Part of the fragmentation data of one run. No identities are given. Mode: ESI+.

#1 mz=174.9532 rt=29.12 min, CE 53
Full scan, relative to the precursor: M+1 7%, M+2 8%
Peak: 55.1307 / 54.4; Peak: 92.0019 / 100.0; Peak: 93.4229 / 68.0; Peak: 98.3197 / 69.4; Peak: 134.8322 / 71.3; Peak: 171.2157 / 65.6

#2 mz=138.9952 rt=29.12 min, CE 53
Peak: 59.0876 / 32.5; Peak: 70.9786 / 36.6; Peak: 92.1103 / 55.4; Peak: 118.9610 / 37.4; Peak: 121.0396 / 100.0

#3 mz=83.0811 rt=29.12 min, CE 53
Peak: 62.9639 / 100.0

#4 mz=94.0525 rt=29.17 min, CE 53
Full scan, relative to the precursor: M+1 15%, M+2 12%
Peak: 52.0186 / 100.0; Peak: 53.0266 / 54.7; Peak: 67.0420 / 60.4; Peak: 94.0525 / 61.0

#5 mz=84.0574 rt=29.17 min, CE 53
Peak: 51.6305 / 81.3; Peak: 53.1537 / 89.7; Peak: 74.3935 / 100.0

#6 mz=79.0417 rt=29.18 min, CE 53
Peak: 52.0186 / 100.0; Peak: 52.5985 / 4.7; Peak: 57.0016 / 4.3; Peak: 73.9033 / 5.5; Peak: 79.0416 / 7.3

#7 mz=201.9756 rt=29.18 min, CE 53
Peak: 53.6231 / 71.6; Peak: 57.2431 / 61.8; Peak: 61.4254 / 62.8; Peak: 67.7698 / 70.7; Peak: 70.1346 / 81.7; Peak: 72.6423 / 94.9; Peak: 73.3943 / 66.9; Peak: 86.6903 / 100.0; Peak: 86.6952 / 98.1; Peak: 89.1850 / 84.3; Peak: 104.8674 / 82.0; Peak: 114.6908 / 70.0; Peak: 153.1955 / 84.4; Peak: 199.7497 / 82.1

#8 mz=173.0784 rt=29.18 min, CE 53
Peak: 53.1230 / 43.4; Peak: 54.4029 / 49.5; Peak: 79.2585 / 49.6; Peak: 80.3006 / 50.5; Peak: 86.6787 / 65.1; Peak: 92.0042 / 78.6; Peak: 130.7995 / 52.1; Peak: 156.2506 / 56.1; Peak: 173.0781 / 100.0

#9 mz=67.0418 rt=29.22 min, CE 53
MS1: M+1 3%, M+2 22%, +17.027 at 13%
Peak: 50.2529 / 100.0; Peak: 60.0845 / 99.8

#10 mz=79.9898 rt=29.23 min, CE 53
Peak: 52.0185 / 100.0; Peak: 52.2463 / 97.8; Peak: 56.1650 / 96.1

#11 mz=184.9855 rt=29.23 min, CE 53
Peak: 88.0546 / 60.3; Peak: 92.0043 / 100.0; Peak: 110.9014 / 63.3; Peak: 140.0775 / 55.1; Peak: 157.9723 / 62.5; Peak: 171.8229 / 63.7

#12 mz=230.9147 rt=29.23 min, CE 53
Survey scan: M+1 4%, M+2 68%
Peak: 53.5868 / 83.6; Peak: 56.2814 / 69.4; Peak: 58.2439 / 84.2; Peak: 59.9157 / 77.5; Peak: 70.6506 / 89.1; Peak: 73.3365 / 92.4; Peak: 79.3906 / 91.2; Peak: 98.7515 / 100.0; Peak: 130.5587 / 92.0; Peak: 134.8150 / 98.1; Peak: 149.3929 / 95.5; Peak: 179.4374 / 91.4

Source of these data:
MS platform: Thermo Q Exactive Orbitrap
This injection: run type: blank
Study: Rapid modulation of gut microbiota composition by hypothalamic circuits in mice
